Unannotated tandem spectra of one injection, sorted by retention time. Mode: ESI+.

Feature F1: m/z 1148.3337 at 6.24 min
184.0703; 6,
758.5610; 71,
759.5671; 13,
759.5941; 5,
780.5441; 100,
784.5770; 16,
784.6331; 3,
808.5891; 6,
809.5933; 3,
1148.3322; 40

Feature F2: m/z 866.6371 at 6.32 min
184.0735; 10,
808.5821; 100,
866.6343; 28

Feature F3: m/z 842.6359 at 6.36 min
184.0739; 11,
784.5831; 100,
842.6320; 25

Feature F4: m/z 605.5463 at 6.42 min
117.0100; 17,
347.1765; 5,
441.2915; 4,
575.3007; 93,
605.5474; 100

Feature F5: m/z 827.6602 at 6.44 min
184.0736; 22,
463.3306; 5,
465.3412; 1,
573.4218; 1,
628.5377; 5,
642.5511; 6,
768.5760; 2,
769.5824; 10,
809.6517; 5,
827.6597; 100

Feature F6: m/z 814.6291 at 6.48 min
184.0732; 17,
628.5374; 3,
629.5474; 100,
755.4962; 6,
758.5664; 42

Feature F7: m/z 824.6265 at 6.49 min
184.0731; 44,
185.0758; 6,
639.5651; 36,
736.5711; 3,
737.5722; 10,
766.5721; 100

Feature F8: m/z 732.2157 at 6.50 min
125.0003; 3,
184.0731; 100,
185.0762; 22,
714.5967; 6

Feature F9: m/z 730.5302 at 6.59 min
184.0732; 25,
589.5184; 100

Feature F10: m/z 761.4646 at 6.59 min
86.0978; 4,
124.9998; 10,
184.0721; 100,
184.9601; 4,
185.0745; 35,
497.3400; 4,
759.1564; 15

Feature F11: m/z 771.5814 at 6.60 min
184.0734; 92,
185.0764; 14,
577.5193; 4,
599.4977; 10,
723.4915; 14,
760.5817; 100,
761.5884; 7,
762.5911; 6,
763.5896; 6

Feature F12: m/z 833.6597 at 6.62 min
184.0729; 25,
605.5346; 1,
609.5153; 1,
650.5002; 1,
746.6028; 2,
760.5851; 20,
774.5058; 4,
794.5935; 1,
794.6282; 1,
833.6500; 100

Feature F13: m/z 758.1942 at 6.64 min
184.0734; 100,
185.0761; 11,
740.6100; 4

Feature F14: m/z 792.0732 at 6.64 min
184.0735; 28,
605.5450; 10,
606.5507; 92,
607.5538; 15,
651.5316; 100,
792.0775; 4

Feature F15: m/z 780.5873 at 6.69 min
184.0734; 18,
526.3298; 1,
639.5319; 10,
778.0952; 1,
780.5847; 100

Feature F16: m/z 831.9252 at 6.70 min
184.0730; 61,
185.0734; 8,
744.5830; 21,
773.5799; 16,
786.5941; 22,
787.5906; 6,
810.5653; 8,
810.5971; 87,
811.6018; 100,
812.6157; 20

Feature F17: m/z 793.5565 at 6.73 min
184.0732; 100,
185.0768; 15,
606.5548; 5,
608.5598; 10,
651.5408; 4,
652.5350; 91,
734.5164; 6,
787.5953; 7

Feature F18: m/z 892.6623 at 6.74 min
526.3358; 14,
568.5616; 28,
651.5352; 100,
707.5985; 47,
794.6224; 13,
810.5907; 30,
834.5700; 13,
834.6077; 74,
836.5406; 32,
874.6776; 14

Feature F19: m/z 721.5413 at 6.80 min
184.0732; 28,
185.0758; 6,
186.0778; 3,
578.5193; 25,
579.5243; 18,
580.5258; 100

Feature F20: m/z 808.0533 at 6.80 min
184.0729; 39,
185.0770; 5,
625.5138; 9,
749.5065; 10,
786.5959; 79,
787.6002; 100,
788.6028; 53

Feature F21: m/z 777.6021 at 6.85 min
184.0731; 49,
361.2733; 46,
362.2771; 44,
387.2891; 83,
388.2920; 98,
390.2755; 45,
391.2803; 33,
416.2911; 34,
417.2950; 35,
636.5408; 100

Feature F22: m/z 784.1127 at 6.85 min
184.0731; 100,
185.0759; 9

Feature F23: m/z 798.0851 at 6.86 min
124.9998; 4,
184.0737; 100,
185.0764; 12,
628.5393; 5,
656.5499; 7,
786.5945; 30,
787.5999; 23,
798.0798; 12

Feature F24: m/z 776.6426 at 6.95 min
184.0737; 41,
185.0768; 10,
186.0777; 4,
361.2747; 7,
387.2897; 100,
390.2770; 52,
416.2924; 5,
510.2979; 8,
591.5687; 6,
635.5389; 42

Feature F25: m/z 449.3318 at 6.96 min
59.0638; 56,
350.3404; 3,
406.3737; 4,
407.3778; 6,
449.3371; 100

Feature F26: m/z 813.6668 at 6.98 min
125.0008; 6,
184.0736; 100,
185.0764; 44,
525.3735; 4,
628.5366; 4,
811.0223; 14

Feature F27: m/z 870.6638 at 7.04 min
184.0726; 10,
812.6138; 100,
870.6530; 46

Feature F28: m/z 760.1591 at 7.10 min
125.0006; 3,
184.0739; 100,
185.0770; 7

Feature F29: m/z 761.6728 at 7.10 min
184.0736; 100,
185.0768; 38,
186.0778; 15,
743.6302; 8,
759.2099; 3

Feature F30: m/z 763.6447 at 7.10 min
125.0007; 5,
184.0734; 100,
185.0764; 40,
761.1604; 10

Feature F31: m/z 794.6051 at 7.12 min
184.0740; 13,
653.5498; 29,
735.5285; 2,
794.5975; 100

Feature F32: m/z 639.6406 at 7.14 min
88.1142; 37,
264.2699; 4,
504.5090; 1,
510.1788; 3,
534.5237; 16,
552.5342; 4,
566.2439; 2,
622.3057; 8,
622.4263; 2,
639.6362; 100

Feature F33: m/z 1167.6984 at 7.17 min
616.1772; 83,
788.6151; 12,
789.5906; 3,
1167.7031; 100

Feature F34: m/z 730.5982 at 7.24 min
337.2736; 21,
338.2773; 33,
339.2810; 24,
340.2915; 6,
341.2943; 4,
392.2904; 13,
393.2941; 20,
394.2977; 12,
589.5527; 100,
712.5503; 3

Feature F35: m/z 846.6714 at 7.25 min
184.0731; 25,
788.6133; 100

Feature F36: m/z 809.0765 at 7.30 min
184.0736; 90,
625.5482; 17,
625.5721; 76,
667.5884; 21,
724.5686; 17,
748.5416; 29,
748.5726; 14,
749.5591; 100,
750.5612; 16,
783.6360; 29

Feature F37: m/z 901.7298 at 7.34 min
184.0737; 8,
429.3739; 24,
800.6641; 7,
814.6313; 100

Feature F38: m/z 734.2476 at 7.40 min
616.1743; 100,
674.2238; 25,
734.2501; 10

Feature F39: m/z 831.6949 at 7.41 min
184.0733; 23,
773.6478; 17,
813.6812; 1,
831.6901; 100

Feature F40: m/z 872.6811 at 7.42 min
184.0729; 20,
219.1735; 9,
785.6489; 4,
813.5749; 3,
813.6714; 4,
814.6491; 100

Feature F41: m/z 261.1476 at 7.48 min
54.9894; 8,
98.9763; 100,
99.9809; 17,
140.0006; 27,
141.0069; 21,
158.9946; 31,
159.0359; 17,
174.1152; 30,
201.0629; 6,
261.1498; 32

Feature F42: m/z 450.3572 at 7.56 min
59.0632; 100,
60.0675; 18,
60.0842; 13,
149.0219; 10,
167.0331; 5,
363.2148; 4,
391.2727; 4,
391.2904; 17,
420.3223; 18,
433.1515; 9

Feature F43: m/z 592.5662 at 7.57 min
250.2503; 4,
262.2524; 31,
264.2682; 8,
280.2661; 3,
556.5372; 8,
574.5508; 100,
592.5656; 35

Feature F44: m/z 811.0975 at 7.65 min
146.9801; 5,
184.0751; 11,
626.5920; 7,
627.5847; 85,
750.5742; 23,
751.5811; 100,
752.5687; 8,
787.6515; 4

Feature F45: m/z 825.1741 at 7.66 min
184.0735; 100,
185.0765; 7,
628.5363; 6,
652.6010; 6,
653.6094; 6,
776.5953; 13,
777.5905; 9,
813.6819; 44,
814.6893; 43,
825.1729; 12

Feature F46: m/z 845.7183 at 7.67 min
184.0734; 16,
787.6664; 100,
845.7163; 22

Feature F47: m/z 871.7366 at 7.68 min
184.0734; 14,
813.6824; 100,
871.7303; 22

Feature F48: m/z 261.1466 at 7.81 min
88.1094; 24,
98.9764; 100,
99.9855; 21,
140.0059; 47,
159.0024; 11,
160.0041; 11,
160.0378; 34,
178.0566; 33,
201.0684; 24,
244.2218; 13

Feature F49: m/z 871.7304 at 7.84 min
184.0735; 14,
813.6805; 100,
871.7316; 41

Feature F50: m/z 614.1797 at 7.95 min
313.2734; 4,
314.2778; 9,
315.2811; 3,
339.2894; 3,
340.2902; 7,
341.2963; 5,
555.1671; 10,
578.5146; 3,
579.5210; 26,
614.1771; 100

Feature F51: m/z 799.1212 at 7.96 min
149.0227; 18,
279.1616; 8,
391.2820; 48,
392.2857; 31,
593.5848; 15,
616.1775; 12,
652.1519; 6,
739.5558; 100,
740.5597; 23,
742.5366; 8

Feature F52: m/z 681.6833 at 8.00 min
59.0634; 5,
88.1129; 24,
496.2638; 4,
552.3362; 10,
576.5698; 11,
594.5882; 8,
607.3855; 3,
608.3893; 13,
664.4581; 55,
681.6846; 100

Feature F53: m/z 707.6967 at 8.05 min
59.0634; 1,
88.1136; 18,
262.2497; 2,
584.5775; 1,
602.5899; 11,
620.5981; 4,
628.6033; 2,
630.6125; 3,
648.6213; 2,
707.6967; 100

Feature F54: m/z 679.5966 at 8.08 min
59.0630; 83,
383.3217; 11,
564.5441; 16,
578.5906; 14,
580.5905; 23,
581.5397; 18,
603.5900; 13,
618.1949; 10,
619.1682; 18,
679.5924; 100

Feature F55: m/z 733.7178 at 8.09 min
88.1133; 21,
184.0708; 1,
262.2587; 2,
592.5663; 3,
616.1855; 8,
628.6043; 10,
628.6344; 1,
646.6138; 6,
674.2192; 2,
733.7188; 100

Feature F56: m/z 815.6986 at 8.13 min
86.0977; 1,
124.9995; 3,
184.0718; 31,
184.9602; 2,
185.1663; 1,
797.6844; 10,
813.0917; 4,
815.6918; 100

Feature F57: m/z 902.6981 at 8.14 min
184.0730; 20,
815.6967; 100,
843.6101; 4,
844.6717; 5,
902.6920; 92

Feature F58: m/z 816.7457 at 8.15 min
125.0007; 7,
184.0735; 100,
185.0761; 44,
798.6911; 24,
814.0933; 10

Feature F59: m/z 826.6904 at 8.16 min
184.0739; 21,
654.6169; 10,
778.6042; 28,
815.6993; 100

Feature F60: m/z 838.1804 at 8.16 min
654.6138; 65,
655.6186; 14,
778.6086; 100,
779.6077; 36,
838.1812; 29

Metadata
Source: Homo sapiens
Study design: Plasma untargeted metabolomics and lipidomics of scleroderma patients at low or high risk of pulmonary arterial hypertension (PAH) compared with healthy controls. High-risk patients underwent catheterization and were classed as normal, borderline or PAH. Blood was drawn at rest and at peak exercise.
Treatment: rest
Material: plasma
Clinical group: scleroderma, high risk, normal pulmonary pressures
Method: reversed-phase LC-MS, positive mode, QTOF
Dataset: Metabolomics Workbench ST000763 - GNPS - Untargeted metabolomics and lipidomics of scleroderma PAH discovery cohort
